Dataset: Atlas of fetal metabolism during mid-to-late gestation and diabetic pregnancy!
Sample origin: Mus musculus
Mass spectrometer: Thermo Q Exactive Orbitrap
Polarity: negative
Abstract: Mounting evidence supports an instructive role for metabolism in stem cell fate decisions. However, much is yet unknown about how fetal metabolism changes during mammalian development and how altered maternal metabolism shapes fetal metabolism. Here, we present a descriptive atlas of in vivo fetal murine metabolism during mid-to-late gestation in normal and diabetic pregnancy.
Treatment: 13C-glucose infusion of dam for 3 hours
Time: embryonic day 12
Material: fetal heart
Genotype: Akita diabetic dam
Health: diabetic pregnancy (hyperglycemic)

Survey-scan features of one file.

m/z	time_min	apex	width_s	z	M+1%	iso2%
308.098	7.74	8.3e4	15	-	-	-
286.072	7.74	7.6e4	25	-	-	-
357.133	7.74	7.6e4	31	-	-	-
162.957	7.74	7.4e4	879	-	-	-
308.041	7.74	5.9e4	22	-	-	-
594.139	7.74	5.0e4	12	-	-	-
455.094	7.74	5.0e4	15	-	-	-
488.161	7.74	5.0e4	18	-	-	-
579.146	7.74	3.6e4	12	-	-	-
302.098	7.74	3.6e4	19	-	-	-
303.050	7.74	2.3e4	28	-	-	-
146.027	7.79	2.0e5	12	-	-	-
146.050	7.79	1.9e5	21	-	-	-
147.042	7.79	1.6e5	19	-	-	-
173.008	7.79	1.3e5	68	-	-	-
282.028	7.79	1.2e5	31	-	-	-
316.083	7.79	7.6e4	25	-	-	-
446.073	7.79	4.5e4	12	-	-	-
168.012	7.79	4.0e4	22	-	-	-
243.061	7.79	3.3e4	15	-	-	-
184.987	7.79	3.2e4	187	-	-	-
637.191	7.79	2.9e4	16	-	-	-
182.946	7.79	2.8e4	60	-	-	-
130.041	7.84	2.2e5	18	-	-	-
315.080	7.84	1.7e5	28	-	-	-
204.050	7.84	1.4e5	25	1	21	-
293.098	7.84	1.3e5	31	-	-	-
475.145	7.84	1.1e5	22	-	-	-
146.056	7.84	9.3e4	19	-	-	-
135.038	7.84	8.9e4	13	-	-	-
189.039	7.84	8.7e4	56	-	-	-
146.035	7.84	7.6e4	28	-	-	-
289.035	7.84	6.9e4	32	-	-	-
361.101	7.84	6.1e4	19	-	-	-
152.001	7.84	6.0e4	25	-	-	-
295.105	7.84	5.4e4	19	-	-	-
144.065	7.84	5.4e4	31	-	-	-
244.022	7.84	5.0e4	47	-	-	-
472.135	7.84	4.2e4	16	-	-	-
251.056	7.84	3.7e4	12	-	-	-
638.159	7.84	3.6e4	15	-	-	-
170.033	7.84	3.5e4	25	-	-	-
309.101	7.84	3.3e4	12	-	-	-
329.029	7.84	2.5e4	12	-	-	-
185.154	7.84	2.3e4	336	-	-	-
228.204	7.84	2.1e4	77	-	-	-
281.248	7.84	2.0e4	111	-	-	-
201.059	7.89	2.0e5	22	-	-	-
175.023	7.89	1.9e5	25	1	17	-
659.229	7.89	1.4e5	19	1	63	37
202.062	7.89	1.2e5	19	-	-	-
258.038	7.89	1.1e5	22	1	23	-
397.113	7.89	1.0e5	22	-	-	-
104.061	7.89	8.9e4	25	-	-	-
182.971	7.89	8.7e4	407	-	-	-
278.051	7.89	7.8e4	38	-	-	-
98.972	7.89	6.6e4	22	-	-	-
294.101	7.89	6.4e4	19	-	-	-
244.014	7.89	5.8e4	25	-	-	-
182.045	7.89	5.4e4	22	-	-	-
498.146	7.89	5.2e4	28	1	51	-
169.030	7.89	5.1e4	32	-	-	-
156.065	7.89	4.8e4	22	-	-	-
180.951	7.89	4.7e4	32	-	-	-
242.079	7.89	4.2e4	25	-	-	-
244.159	7.89	3.0e4	19	-	-	-
287.100	7.89	2.8e4	22	-	-	-
171.076	7.89	2.5e4	206	-	-	-
199.024	7.89	2.5e4	35	-	-	-
167.033	7.89	2.4e4	22	-	-	-
358.136	7.89	2.3e4	22	-	-	-
125.899	7.89	1.9e4	97	-	-	-
168.042	7.94	2.0e5	22	-	-	-
168.026	7.94	2.0e5	32	-	-	-
427.124	7.94	1.9e5	19	-	-	-
280.035	7.94	1.8e5	22	-	-	-
200.068	7.94	1.6e5	22	-	-	-
228.063	7.94	1.3e5	22	-	-	-
95.960	7.94	1.2e5	22	-	-	-
294.050	7.94	1.1e5	16	-	-	-
476.163	7.94	1.0e5	19	1	51	-
146.053	7.94	9.2e4	25	-	-	-
351.093	7.94	8.3e4	25	1	25	-
317.087	7.94	8.1e4	28	-	-	-
365.124	7.94	7.4e4	19	-	-	-
96.978	7.94	6.9e4	22	-	-	-
146.019	7.94	6.7e4	16	-	-	-
441.103	7.94	6.6e4	16	-	-	-
842.295	7.94	6.4e4	13	-	-	-
695.242	7.94	6.2e4	16	-	-	-
226.048	7.94	5.4e4	25	-	-	-
512.176	7.94	5.2e4	13	-	-	-
207.050	7.94	5.0e4	32	-	-	-
478.170	7.94	4.7e4	13	-	-	-
652.190	7.94	4.6e4	16	-	-	-
123.991	7.94	4.5e4	22	-	-	-
681.211	7.94	3.8e4	13	-	-	-
162.039	7.94	3.8e4	38	-	-	-
245.055	7.94	3.4e4	25	-	-	-
247.093	7.94	3.3e4	29	-	-	-
127.039	7.94	2.9e4	38	-	-	-
534.158	7.94	2.9e4	16	-	-	-
540.197	7.94	2.3e4	13	-	-	-
113.059	7.94	2.2e4	347	-	-	-
500.153	7.94	2.1e4	16	-	-	-
202.002	7.94	2.0e4	19	-	-	-
156.029	8.00	1.7e5	25	-	-	-
132.023	8.00	1.4e5	19	-	-	-
182.955	8.00	8.2e4	54	-	-	-
174.046	8.00	7.5e4	29	-	-	-
132.033	8.00	7.4e4	29	-	-	-
267.071	8.00	6.8e4	50	-	-	-
146.017	8.00	4.7e4	19	-	-	-
645.213	8.00	4.6e4	13	-	-	-
548.189	8.00	4.3e4	13	-	-	-
343.090	8.00	4.1e4	22	-	-	-
272.088	8.00	4.0e4	19	-	-	-
349.119	8.00	3.9e4	32	-	-	-
219.050	8.00	3.1e4	53	-	-	-
279.082	8.00	2.9e4	13	-	-	-
266.040	8.00	2.8e4	25	-	-	-
114.957	8.00	2.3e4	80	-	-	-
250.092	8.00	2.3e4	19	-	-	-
174.015	8.06	2.1e5	32	-	-	-
334.125	8.06	1.7e5	22	-	-	-
159.028	8.06	1.1e5	32	-	-	-
182.988	8.06	9.0e4	29	-	-	-
211.024	8.06	8.6e4	35	-	-	-
116.006	8.06	8.3e4	29	-	-	-
174.071	8.06	8.1e4	22	-	-	-
96.958	8.06	7.2e4	19	-	-	-
174.055	8.06	5.6e4	16	-	-	-
96.979	8.06	5.6e4	25	-	-	-
89.042	8.06	5.4e4	26	-	-	-
132.039	8.06	5.4e4	16	-	-	-
174.050	8.06	5.4e4	22	-	-	-
213.016	8.06	4.9e4	22	-	-	-
462.148	8.06	4.7e4	16	-	-	-
132.018	8.06	4.7e4	22	-	-	-
382.099	8.06	4.2e4	13	-	-	-
174.023	8.06	4.1e4	22	-	-	-
414.096	8.06	3.8e4	26	-	-	-
427.087	8.06	3.6e4	19	-	-	-
134.018	8.06	2.3e4	16	-	-	-
134.052	8.06	2.2e4	13	-	-	-
301.064	8.11	1.6e5	19	-	-	-
131.081	8.11	1.0e5	19	-	-	-
175.037	8.11	8.9e4	22	-	-	-
302.068	8.11	7.4e4	16	-	-	-
303.071	8.11	6.4e4	19	-	-	-
357.106	8.11	4.8e4	16	-	-	-
178.053	8.11	4.8e4	22	-	-	-
218.030	8.11	2.4e4	51	-	-	-
90.046	8.11	2.0e4	16	-	-	-
131.989	8.16	1.1e5	13	-	-	-
173.978	8.16	9.7e4	16	-	-	-
329.059	8.16	7.9e4	13	-	-	-
337.077	8.16	7.0e4	19	-	-	-
243.098	8.16	6.4e4	19	-	-	-
132.022	8.16	5.9e4	26	-	-	-
182.897	8.16	5.0e4	68	-	-	-
448.132	8.16	3.8e4	13	-	-	-
174.052	8.16	3.7e4	16	-	-	-
265.067	8.16	3.6e4	13	-	-	-
374.085	8.16	2.9e4	19	-	-	-
117.009	8.16	2.8e4	19	-	-	-
154.011	8.22	2.1e5	19	-	-	-
300.048	8.22	1.7e5	26	1	17	-
366.066	8.22	1.5e5	19	-	-	-
174.066	8.22	1.3e5	23	-	-	-
132.014	8.22	1.3e5	13	-	-	-
289.056	8.22	9.4e4	16	-	-	-
384.077	8.22	9.1e4	19	-	-	-
343.117	8.22	8.2e4	19	-	-	-
474.145	8.22	4.9e4	26	-	-	-
206.008	8.22	4.8e4	42	-	-	-
191.009	8.22	4.3e4	26	-	-	-
397.128	8.22	4.1e4	29	-	-	-
306.050	8.22	3.9e4	16	-	-	-
209.008	8.22	3.5e4	35	-	-	-
264.040	8.22	3.4e4	32	-	-	-
187.023	8.22	3.4e4	29	-	-	-
392.095	8.22	3.3e4	19	-	-	-
142.050	8.22	3.3e4	108	-	-	-
182.928	8.22	3.2e4	79	-	-	-
283.097	8.22	3.2e4	22	-	-	-
147.023	8.22	2.4e4	32	-	-	-
253.086	8.22	2.2e4	99	-	-	-
147.019	8.22	1.6e4	16	-	-	-
304.043	8.27	1.0e5	16	1	35	-
308.098	8.27	8.6e4	19	-	-	-
155.014	8.27	4.5e4	19	-	-	-
105.934	8.27	4.2e4	282	-	-	-
364.049	8.27	3.9e4	13	-	-	-
309.101	8.27	3.6e4	16	-	-	-
194.003	8.27	3.4e4	16	-	-	-
346.038	8.27	3.4e4	13	-	-	-
147.035	8.27	2.9e4	32	-	-	-
191.026	8.27	2.9e4	29	-	-	-
214.011	8.27	2.9e4	13	-	-	-
